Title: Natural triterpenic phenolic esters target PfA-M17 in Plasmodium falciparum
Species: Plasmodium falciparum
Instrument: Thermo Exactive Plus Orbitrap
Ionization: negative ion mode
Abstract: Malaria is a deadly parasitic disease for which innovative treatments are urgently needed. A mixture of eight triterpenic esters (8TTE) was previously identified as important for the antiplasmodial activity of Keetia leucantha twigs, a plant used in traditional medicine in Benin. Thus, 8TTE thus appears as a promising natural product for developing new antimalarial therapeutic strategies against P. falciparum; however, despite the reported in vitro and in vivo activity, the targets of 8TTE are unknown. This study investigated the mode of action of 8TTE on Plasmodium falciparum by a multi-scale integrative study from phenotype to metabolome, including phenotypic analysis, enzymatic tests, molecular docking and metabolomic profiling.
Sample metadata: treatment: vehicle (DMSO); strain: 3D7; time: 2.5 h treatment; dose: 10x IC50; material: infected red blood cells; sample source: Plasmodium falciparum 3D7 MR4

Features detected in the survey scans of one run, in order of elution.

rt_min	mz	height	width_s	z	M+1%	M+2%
14.61	233.029	4.5e5	5	-	-	-
14.63	217.071	4.0e6	4	1	10	-
14.63	300.181	6.6e5	13	1	19	-
14.66	280.131	8.4e5	42	1	14	34
14.66	462.066	5.6e5	5	1	16	-
14.67	208.134	2.0e6	9	1	14	-
14.68	187.061	6.2e5	6	1	11	-
14.69	244.155	1.5e6	32	1	13	-
14.69	224.056	1.0e6	5	1	10	-
14.70	284.222	2.0e6	8	1	19	-
14.72	481.008	5.2e5	5	1	14	-
14.74	157.086	4.3e6	4	-	-	-
14.76	331.259	5.0e5	8	1	20	-
14.77	143.071	1.8e6	9	1	8	-
14.77	230.139	6.1e5	7	1	16	-
14.77	369.589	5.9e5	6	2	23	-
14.78	718.303	4.3e5	6	1	36	-
14.81	404.264	6.2e5	7	-	-	-
14.81	200.986	4.8e5	5	-	-	-
14.82	392.264	1.2e6	8	1	19	-
14.82	241.105	8.5e5	6	1	10	-
14.82	333.191	7.0e5	7	1	18	-
14.83	302.051	1.4e6	5	1	12	-
14.83	203.109	9.9e5	8	1	8	28
14.83	161.106	9.2e5	7	1	10	-
14.83	496.025	8.3e5	5	1	16	-
14.83	343.098	7.5e5	7	1	16	-
14.83	317.196	6.4e5	5	1	16	-
14.83	327.197	5.2e5	5	1	18	-
14.84	286.238	2.9e6	8	1	19	-
14.84	139.076	1.3e6	6	1	7	-
14.86	388.269	1.7e6	12	1	21	-
14.87	187.097	1.8e6	16	1	11	-
14.87	315.180	7.4e5	5	1	18	-
14.87	386.254	5.3e5	12	-	-	-
14.88	282.207	3.4e6	7	1	18	-
14.91	384.238	9.1e5	6	1	22	-
14.92	214.181	2.7e6	20	-	-	-
14.92	341.244	6.0e5	17	-	-	-
14.93	173.081	2.5e6	9	-	-	-
14.93	316.212	1.6e6	10	1	19	-
14.93	345.239	1.6e6	17	1	16	-
14.94	264.136	1.8e6	9	1	13	35
14.95	238.071	5.3e5	5	1	13	-
14.97	242.212	9.6e5	10	1	15	-
14.97	143.107	5.4e5	16	1	10	-
14.98	345.275	2.3e6	9	1	19	-
14.98	374.254	1.2e6	5	1	20	-
14.98	198.113	6.2e5	43	-	-	-
14.98	378.249	5.0e5	5	1	25	-
14.99	146.090	2.6e6	6	1	4	-
14.99	450.081	5.7e5	6	1	16	-
15.00	226.144	1.9e6	8	1	14	-
15.00	286.165	6.8e5	7	1	15	-
15.02	247.118	5.3e5	6	1	12	-
15.03	402.249	1.5e6	7	1	21	-
15.03	406.243	8.5e5	6	1	19	-
15.05	347.170	1.5e6	5	1	17	-
15.06	191.019	1.9e6	3	-	-	-
15.08	225.113	1.6e6	6	1	12	-
15.09	610.111	4.6e6	6	1	24	7
15.09	188.092	2.1e6	3	1	8	-
15.10	304.552	3.5e6	6	2	22	-
15.10	175.097	1.2e6	2	-	-	-
15.10	243.171	4.9e5	19	1	16	-
15.12	188.092	2.5e6	5	1	9	-
15.12	191.019	2.1e6	4	-	-	-
15.12	258.207	1.0e6	8	1	16	-
15.13	217.071	2.5e6	2	-	-	-
15.13	359.124	8.2e5	5	1	23	-
15.15	128.108	4.9e5	6	-	-	-
15.16	172.097	1.1e6	14	1	10	-
15.17	170.082	4.4e6	2	-	-	-
15.17	217.071	3.4e6	4	1	10	-
15.18	159.066	3.3e6	3	1	8	-
15.18	189.076	8.4e5	7	1	9	-
15.19	402.010	2.9e6	5	1	10	3
15.19	657.940	1.9e6	5	1	11	4
15.19	202.108	1.1e6	8	1	10	-
15.19	129.055	5.8e5	6	-	-	-
15.20	465.981	3.7e6	5	1	10	3
15.20	156.946	3.4e6	23	-	-	-
15.20	328.248	2.6e6	9	1	22	-
15.20	579.025	2.6e6	4	1	16	5
15.20	191.092	2.4e6	25	-	-	-
15.20	354.983	9.7e5	5	1	6	-
15.20	503.958	9.6e5	5	1	12	-
15.20	171.085	8.4e5	5	1	9	-
15.21	214.181	2.3e6	4	-	-	-
15.21	240.484	1.3e6	5	-	-	-
15.21	396.993	1.1e6	5	1	11	-
15.21	264.951	1.1e6	2	-	-	-
15.21	645.012	8.2e5	5	1	14	-
15.21	256.227	8.1e5	9	1	14	-
15.21	300.181	6.8e5	6	-	-	-
15.21	337.034	6.2e5	6	1	14	-
15.21	287.197	4.8e5	10	-	-	-
15.22	142.123	9.7e5	10	1	9	-
15.22	322.002	8.4e5	5	-	-	-
15.22	142.087	5.4e5	7	-	-	-
15.23	169.086	6.0e5	6	-	-	-
15.24	171.066	1.5e6	6	1	8	-
15.24	302.233	8.7e5	6	1	18	-
15.24	353.029	4.8e5	6	1	11	-
15.25	191.019	2.5e6	21	-	-	-
15.25	284.222	2.4e6	7	1	16	-
15.25	286.933	1.7e6	8	-	-	-
15.25	747.934	1.1e6	3	-	-	-
15.25	354.973	8.1e5	5	-	-	-
15.27	530.885	5.7e5	4	-	-	-
15.27	176.935	4.5e5	3	-	-	-
15.28	203.092	7.2e5	6	-	-	-
15.28	185.081	7.2e5	3	-	-	-
15.28	300.217	7.0e5	8	1	13	-
15.29	157.086	3.8e6	9	-	-	-
15.29	184.985	2.0e6	6	-	-	-
15.29	706.873	1.9e6	6	-	-	-
15.30	796.868	3.2e6	5	1	12	5
15.30	241.317	1.7e6	6	-	-	-
15.30	388.943	1.2e6	7	1	6	-
15.30	552.892	9.7e5	6	1	11	-
15.30	732.118	9.1e5	6	1	18	-
15.30	982.082	7.9e5	4	1	31	11
15.30	176.935	5.0e5	3	-	-	-
15.31	290.947	1.7e6	6	-	-	-
15.31	162.982	7.6e5	2	-	-	-
15.31	250.121	5.4e5	12	1	16	37
15.31	200.129	4.6e5	22	-	-	-
15.32	144.074	6.7e5	3	-	-	-
15.32	264.338	4.8e5	5	-	-	-
15.32	275.169	4.4e5	21	-	-	-
15.33	264.925	5.5e5	6	-	-	-
15.34	162.982	8.3e5	4	-	-	-
15.35	185.081	3.7e6	6	1	10	-
15.35	274.165	3.0e6	21	-	-	-
15.35	787.940	1.7e6	4	1	17	7
15.35	264.960	1.7e6	3	-	-	-
15.36	748.918	4.5e6	4	1	14	7
15.36	442.016	2.7e6	6	1	11	-
15.36	264.959	1.3e6	3	-	-	-
15.36	547.732	7.1e5	6	-	-	-
15.38	284.144	2.6e6	4	-	-	-
15.38	262.121	6.2e5	7	-	-	-
15.38	697.945	5.5e5	6	1	13	-
15.38	244.155	4.2e6	6	1	15	-
15.38	303.192	2.1e6	10	-	-	-
15.38	240.976	1.8e6	6	-	-	-
15.38	290.160	9.0e5	7	1	18	-
15.38	266.115	7.6e5	6	1	14	34
15.38	279.147	6.0e5	9	-	-	-
15.38	182.118	4.4e5	8	-	-	-
15.39	658.923	2.5e6	5	1	11	4
15.39	246.940	1.6e6	2	-	-	-
15.39	141.016	9.2e5	13	-	-	-
15.39	504.942	6.8e5	4	-	-	-
15.39	390.249	4.8e5	6	-	-	-
15.40	226.144	3.0e6	10	1	12	-
15.40	400.943	2.2e6	5	1	7	-
15.40	286.165	1.6e6	11	1	15	-
15.40	343.259	7.0e5	13	1	20	-
15.40	199.968	5.0e5	6	-	-	-
15.41	744.082	5.6e5	3	1	24	-
15.42	771.945	5.8e5	5	1	16	-
15.43	306.191	2.8e6	9	1	15	-
15.43	989.953	6.8e5	3	1	25	-
15.43	238.071	6.1e5	6	-	-	-
15.44	186.113	9.8e5	5	-	-	-
15.46	376.079	5.5e5	6	2	27	-
15.47	252.490	4.6e6	6	1	3	-
15.47	200.092	7.8e5	3	-	-	-
15.47	252.991	6.3e5	5	2	22	-
15.48	847.465	6.4e5	6	1	21	-
15.48	126.500	5.2e5	6	-	-	-
15.49	171.066	1.3e6	3	1	7	-
15.49	238.891	5.6e5	4	-	-	-
15.50	289.165	2.4e6	7	1	17	-
15.51	288.181	4.3e6	27	-	-	-
15.51	186.113	1.7e6	3	1	12	-
15.51	158.118	1.3e6	9	1	10	-
15.51	266.133	6.0e5	13	1	15	-
15.52	401.014	6.0e5	6	-	-	-
15.53	366.927	7.0e5	8	-	-	-
15.55	527.968	1.5e6	10	1	12	3
15.55	411.394	5.5e5	9	1	24	-
15.58	357.275	4.4e5	21	1	24	-
15.59	415.353	1.9e6	22	1	26	3
15.59	386.254	5.3e5	6	1	25	-
15.60	404.264	1.3e6	13	1	21	2
15.61	428.130	1.6e6	6	2	41	-
15.61	391.309	9.0e5	10	1	23	35
15.61	344.243	5.2e5	16	1	21	-
15.63	528.235	7.1e5	6	2	53	-
15.64	288.144	6.8e5	7	1	15	-
15.66	298.238	3.0e6	10	1	18	1
15.67	254.066	8.2e5	5	1	13	-
15.71	533.416	1.3e6	6	1	30	6
15.71	545.416	4.8e5	9	1	34	-
15.72	325.601	1.1e6	6	2	31	-
15.72	652.209	1.1e6	6	1	32	7
15.72	501.335	6.4e5	5	1	26	-
15.72	258.134	4.8e5	8	1	12	-
15.73	406.280	7.7e5	8	1	22	-
15.73	420.260	6.6e5	17	1	25	-
15.73	392.264	5.6e5	10	1	21	-
15.73	402.249	4.8e5	12	1	24	-
15.73	383.291	4.4e5	15	1	21	-
15.74	282.207	1.1e6	24	1	17	-
15.74	427.123	9.2e5	5	2	42	-
15.74	350.218	4.6e5	8	1	18	-
15.76	321.194	5.0e5	23	1	17	33
15.77	256.228	3.1e6	6	1	16	1
15.77	300.254	1.7e6	8	1	19	-
15.77	271.202	1.5e6	6	1	15	-
15.79	401.338	9.0e5	22	1	25	4
15.80	533.077	6.7e5	6	2	37	-
15.83	540.085	4.4e5	7	2	43	-
15.84	272.223	1.7e6	7	1	16	-
15.88	577.770	6.5e5	6	2	58	-
15.89	397.306	2.6e6	8	1	24	3
15.93	296.186	2.0e6	7	1	16	-
15.97	270.207	4.0e6	8	1	16	1
15.98	509.746	4.6e5	6	2	56	-
15.99	345.239	9.1e5	31	-	-	-
16.00	356.207	7.0e5	8	1	19	-
16.00	629.655	5.6e5	7	2	65	-
16.01	300.217	1.1e6	11	1	17	-
16.02	268.228	1.3e6	8	1	17	-
16.04	254.212	1.2e6	7	1	16	-
16.05	395.291	9.8e5	11	1	25	-
16.05	404.264	7.9e5	8	1	23	-
16.07	274.165	2.1e6	19	1	15	-
16.11	535.083	1.6e6	6	2	39	-
16.17	343.259	1.0e6	10	1	21	-
16.17	273.181	8.0e5	8	1	14	4
16.17	532.186	7.8e5	7	2	52	-
16.17	388.270	6.1e5	14	1	22	-
16.17	445.327	4.6e5	9	1	24	-
16.19	319.212	2.2e6	5	1	17	-
16.20	327.198	4.4e5	5	1	16	-
16.20	389.301	4.3e5	7	1	21	-
16.21	261.134	1.7e6	7	1	13	-
16.22	432.259	9.7e5	7	1	24	3
16.23	594.003	5.0e5	13	-	-	-
16.27	517.421	5.6e5	8	1	30	5
16.29	286.238	4.7e6	7	1	18	1
16.30	296.186	5.5e5	9	1	18	-
16.31	264.244	6.6e5	12	1	18	-
16.31	290.197	5.5e5	15	1	17	-
16.32	314.197	1.4e6	8	1	17	-
16.32	431.275	4.8e5	6	1	24	-
16.33	808.116	1.1e6	6	1	28	6
16.33	533.416	1.0e6	8	1	31	5
16.33	403.555	8.3e5	6	2	28	-
16.37	476.369	2.2e6	8	1	26	4
16.38	501.334	4.6e5	6	1	26	8
16.39	282.147	2.4e6	10	1	14	33
16.39	350.218	5.0e5	9	1	18	-
16.40	355.260	7.2e5	10	1	21	-
16.41	287.197	2.7e6	9	1	16	-
16.41	359.254	1.6e6	11	1	20	-
16.41	515.405	5.9e5	14	1	29	6
16.42	387.286	8.7e5	9	1	22	-
16.42	359.124	6.5e5	5	1	19	-
16.43	268.228	2.4e6	8	1	18	1
16.44	505.349	4.3e5	7	1	26	-
16.45	420.259	2.1e6	7	1	22	3
16.45	270.243	1.3e6	8	1	17	-
16.46	357.312	3.0e6	19	1	23	2
16.46	258.170	2.6e6	8	1	14	-
16.46	401.265	4.3e5	7	1	22	-
16.47	393.288	5.4e5	14	1	22	-
16.51	296.222	4.4e5	8	1	17	-
16.52	634.319	2.7e6	8	1	32	6
16.54	259.166	1.1e6	12	1	13	-
16.54	447.307	6.6e5	6	1	25	-
16.56	270.170	4.4e5	8	1	16	-
16.59	351.265	5.6e5	9	1	20	-
16.61	459.307	2.7e6	6	1	26	4
16.61	440.312	5.2e5	6	1	25	-
16.62	266.175	5.3e5	8	1	18	-
16.64	628.647	1.4e6	9	2	68	-
16.64	355.296	6.9e5	10	1	21	-
16.68	272.186	6.5e5	12	1	16	-
16.69	547.431	2.5e6	9	1	32	6
16.69	528.437	6.5e5	8	1	32	5
16.71	302.196	5.4e5	19	1	17	-
16.72	314.196	1.4e6	9	1	18	-
16.73	545.416	6.4e5	7	1	30	-
16.73	763.361	4.3e5	6	1	39	-
16.74	289.165	6.6e5	15	1	16	-
16.75	285.254	8.2e5	14	1	18	-
16.76	345.275	4.5e5	16	1	21	-
16.77	343.259	2.3e6	12	1	19	2
16.79	258.134	4.8e5	9	1	14	-
16.80	432.180	6.3e5	6	1	19	-
16.84	559.395	6.4e5	10	1	30	-
16.84	533.416	4.4e5	7	1	29	-
16.87	302.259	9.6e5	9	1	5	-
16.88	601.514	1.7e6	6	1	39	8
16.91	892.403	1.2e6	7	1	45	11
16.91	286.165	8.2e5	9	1	15	-
16.92	459.379	2.0e6	7	1	28	4
16.92	544.432	6.0e5	7	1	32	-
16.92	314.269	5.4e5	9	1	21	-
16.93	445.698	2.6e6	7	2	45	-
16.95	401.337	5.2e5	18	1	26	-
16.98	261.134	2.0e6	7	1	12	-
16.98	278.175	8.0e5	9	1	18	-
17.00	529.421	2.3e6	7	1	32	6
17.00	286.202	5.3e5	9	1	16	7
17.01	284.187	2.1e6	6	1	17	-
17.01	387.285	1.1e6	7	1	22	3
17.01	515.405	4.5e5	9	1	33	-
17.02	429.368	2.7e6	15	1	27	4
17.02	264.136	8.0e5	10	1	14	33
17.04	499.410	3.4e6	7	1	31	5
17.04	316.212	1.6e6	11	1	18	-
17.04	252.196	6.9e5	8	1	18	-
17.07	513.389	2.7e6	8	1	30	5
17.08	443.348	1.1e6	10	1	26	3
17.09	332.260	9.1e5	16	-	-	-
17.09	531.400	5.9e5	9	1	31	-
17.11	318.191	4.4e5	10	1	16	11
17.13	250.180	5.0e5	8	1	16	-
17.16	284.258	8.3e5	7	1	20	-
17.17	397.306	3.7e6	9	1	26	2
17.17	258.134	3.2e6	7	1	15	1
17.17	487.301	4.4e5	7	1	25	-
17.18	497.395	8.8e5	7	1	30	-
17.19	272.186	4.7e6	8	1	16	1
17.19	483.416	1.1e6	6	1	31	4
17.20	300.217	4.9e5	17	1	17	-
17.21	258.170	7.9e5	11	1	13	-
17.21	302.160	7.1e5	8	1	18	-
17.23	256.155	1.2e6	19	1	15	-
17.32	368.183	7.2e5	7	1	19	32
17.33	332.207	2.9e6	7	1	16	-
17.33	262.165	4.7e5	13	1	13	-
17.34	545.343	2.8e6	5	1	28	5
17.34	339.301	7.8e5	14	-	-	-
17.34	420.286	4.3e5	7	1	26	-
17.35	441.296	1.9e6	7	1	26	4
17.36	399.322	2.7e6	12	1	25	3
17.36	425.265	2.0e6	5	1	26	3
17.36	552.437	1.4e6	7	1	35	5
17.36	459.307	1.1e6	7	1	26	-
17.36	529.011	8.5e5	6	1	23	-
17.36	425.301	6.8e5	7	1	25	-
17.36	371.254	5.0e5	7	1	21	-
17.37	278.175	2.1e6	7	1	18	-
17.37	338.197	1.2e6	7	1	19	-
17.37	491.312	1.0e6	5	1	32	5
17.37	496.374	6.4e5	6	1	32	-
17.38	343.259	1.7e6	12	1	20	-
17.41	353.280	3.1e6	6	1	23	2
17.42	422.302	7.9e5	5	1	26	-
17.42	271.239	4.5e5	14	-	-	-
17.43	260.150	1.5e6	6	1	12	-
17.43	296.186	1.4e6	7	1	17	-
17.43	627.639	6.4e5	6	2	63	-
17.47	428.312	7.0e5	9	1	24	-
17.47	453.442	4.6e5	7	1	30	-
17.47	356.207	5.0e5	8	1	20	-
17.47	480.416	4.8e5	6	1	29	-
17.48	274.202	3.5e6	8	1	16	-
17.48	485.431	9.7e5	5	1	32	-
17.48	457.400	5.9e5	7	1	30	-
17.48	302.233	4.6e5	9	1	16	-
17.49	332.261	1.9e6	6	1	17	4
17.49	429.369	1.0e6	7	1	28	-
17.49	266.212	7.6e5	6	1	17	-
17.49	317.215	4.5e5	9	-	-	-
17.50	499.411	4.0e6	6	1	30	5
17.50	331.264	4.4e5	6	-	-	-
17.52	359.291	3.3e6	11	1	22	2
17.52	316.212	2.4e6	9	-	-	-
17.52	314.196	2.4e6	7	1	18	-
17.52	299.269	2.1e6	10	1	19	-
17.52	284.259	1.2e6	7	1	21	-
17.53	340.248	6.2e5	6	1	21	-
17.53	264.137	5.5e5	7	1	14	36
17.54	284.186	3.5e6	6	1	17	-
17.55	282.243	1.7e6	6	1	18	-
17.55	310.238	4.5e5	6	1	23	-
17.59	526.421	1.0e6	7	1	29	-
17.61	436.317	2.8e6	6	1	24	5
17.61	385.270	2.4e6	8	1	21	-
17.61	441.333	1.9e6	7	1	24	-
17.61	278.116	9.3e5	6	1	13	35
17.61	543.400	8.4e5	6	1	31	-
17.61	452.313	8.2e5	6	1	36	17
17.61	372.902	6.6e5	79	-	-	-
17.61	302.160	6.1e5	7	1	15	-
17.61	402.249	5.5e5	9	-	-	-
17.61	510.390	5.1e5	7	1	37	-
17.61	466.327	4.6e5	6	1	32	-
17.61	511.337	4.4e5	8	1	28	-
17.61	541.348	4.3e5	7	1	23	-
17.62	527.405	4.5e6	6	1	31	6
17.62	473.322	3.9e6	9	1	24	4
